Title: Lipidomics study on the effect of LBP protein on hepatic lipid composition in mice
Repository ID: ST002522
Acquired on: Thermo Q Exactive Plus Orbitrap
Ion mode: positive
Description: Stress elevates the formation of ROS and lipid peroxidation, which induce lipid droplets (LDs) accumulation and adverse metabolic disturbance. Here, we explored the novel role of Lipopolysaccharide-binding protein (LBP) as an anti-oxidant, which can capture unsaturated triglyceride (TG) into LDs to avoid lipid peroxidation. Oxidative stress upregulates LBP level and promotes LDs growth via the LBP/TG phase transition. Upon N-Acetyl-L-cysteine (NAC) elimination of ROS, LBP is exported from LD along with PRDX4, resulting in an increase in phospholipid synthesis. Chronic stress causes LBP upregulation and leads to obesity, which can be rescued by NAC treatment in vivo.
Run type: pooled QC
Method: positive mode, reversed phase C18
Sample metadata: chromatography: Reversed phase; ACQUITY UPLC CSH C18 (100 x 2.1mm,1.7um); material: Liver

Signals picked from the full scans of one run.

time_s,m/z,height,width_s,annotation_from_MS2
627,750.5633,2.0e7,7,
630,848.6197,2.5e7,7,C49H86NO8P [M+H]+
633,718.5418,9.3e7,7,PE 34:1; C39H76NO8P [M+H]+
633,608.5282,2.0e7,12,
633,1554.1530,1.6e7,6,
634,1486.0898,1.4e7,5,
636,768.5570,2.3e9,8,
636,1536.1047,2.6e8,5,
636,627.5380,1.8e7,8,
637,794.5721,5.2e7,7,
637,820.6242,1.6e7,7,
639,824.6189,3.6e7,7,C47H86NO8P [M+H]+
639,790.6125,1.4e7,5,
640,634.5433,1.9e8,4,
640,639.4986,3.8e7,3,
640,748.5883,3.2e7,6,C41H82NO8P [M+H]+
640,790.5379,1.9e7,11,
640,718.5773,1.8e7,5,PC O-32:1; C40H80NO7P [M+H]+
640,617.5167,1.1e7,4,
641,836.6188,2.3e8,6,
641,858.6013,1.4e7,5,
642,834.6015,5.8e7,7,C48H84NO8P [M+H]+
645,812.6196,1.6e9,7,C46H87NO8P+
645,1624.2307,3.8e7,6,
645,203.1515,1.7e7,7,
645,839.6361,1.3e7,12,
646,745.6233,1.3e7,7,
646,794.6093,1.2e7,7,PC O-38:5; C46H84NO7P [M+H]+
647,774.6042,1.2e8,7,
647,1556.1684,1.7e7,6,
648,744.5575,4.4e8,6,
648,776.5625,3.5e7,6,C45H79NO7P+
648,1488.1061,2.3e7,5,
649,824.6197,1.2e8,6,C47H86NO8P [M+H]+
649,720.5938,7.7e7,6,C40H83NO7P+
649,800.6201,4.9e7,8,C45H86NO8P [M+H]+
649,752.5624,2.1e7,7,
649,766.5394,1.4e7,7,
649,806.5735,1.2e7,7,C46H81NO8P+
653,746.6088,8.4e7,7,
653,768.5920,1.2e7,5,
655,658.5441,2.2e8,7,
655,663.4988,1.3e8,7,
655,686.5727,2.6e7,7,
655,679.4734,1.4e7,7,
658,684.5595,1.0e8,7,DG 40:7; C43H70O5 [M+NH4]+
658,689.5145,6.4e7,7,
658,796.6245,2.3e7,7,
658,782.5725,2.2e7,8,
658,712.5910,1.4e7,7,
662,800.6196,1.2e8,6,C45H86NO8P [M+H]+
662,794.5728,3.4e7,7,PE 40:5; C45H80NO8P [M+H]+
662,822.6015,1.7e7,7,C45H86NNaO8P+
663,838.6355,7.9e7,6,
664,770.5729,9.5e7,6,PE 38:3; C43H80NO8P [M+H]+
664,862.6353,6.7e7,6,C50H88NO8P [M+H]+
664,792.5554,1.3e7,7,
667,812.6197,6.6e7,7,C46H87NO8P+
667,834.6027,1.1e7,7,
668,684.2068,3.4e8,6,
669,752.5626,6.6e7,7,
669,774.5448,1.3e7,6,
670,782.5729,3.6e7,7,
670,772.6249,1.5e7,6,C44H87NO7P+
675,784.5867,4.7e7,6,
675,686.5756,1.2e7,7,
676,762.6045,2.7e8,6,C42H85NO8P+
676,639.4992,4.2e7,6,
678,634.5440,9.5e7,5,
678,785.6574,9.5e7,6,C45H89N2O6P [M+H]+
678,807.6389,1.5e7,6,C45H89N2NaO6P+
679,665.5156,1.6e7,7,
679,826.6355,1.6e7,7,C47H89NO8P+
680,810.6020,7.8e7,12,C44H86NNaO8P+
680,660.5597,6.6e7,7,DG 38:5; C41H70O5 [M+NH4]+
680,781.6253,1.2e7,9,C43H87N2O6P [M+Na]+
681,788.6199,1.4e9,7,C44H86NO8P [M+H]+
681,759.6411,1.6e8,7,C43H88N2O6P+
681,1576.2312,3.4e7,6,
681,864.6507,1.2e7,7,C50H90NO8P [M+H]+
683,796.5880,2.9e7,7,PE 40:4; C45H82NO8P [M+H]+
683,820.5876,1.2e7,7,PE 42:6; C47H82NO8P [M+H]+
685,838.6353,1.3e8,6,
686,811.6721,8.1e7,7,C47H92N2O6P+
686,860.6177,1.3e7,6,
687,833.6542,1.9e7,7,C47H91N2O6P [M+Na]+
689,785.6566,4.8e7,8,C45H89N2O6P [M+H]+
689,807.6388,1.3e7,7,C45H89N2NaO6P+
693,615.4983,3.0e8,5,
693,631.4728,2.8e7,5,
693,575.5056,2.2e7,5,C37H68O5 [M+H-H2O]+
693,1208.0077,1.4e7,4,
693,522.5996,1.4e7,6,
694,610.5437,3.6e8,5,
694,313.2748,2.3e7,5,
694,337.2749,2.2e7,10,C21H37O3+
696,814.6354,2.3e8,7,C46H88NO8P [M+H]+
696,836.6174,2.7e7,7,
697,636.5596,4.7e8,6,DG 36:3; C39H70O5 [M+NH4]+
697,601.5221,1.9e7,6,C39H70O5 [M+H-H2O]+
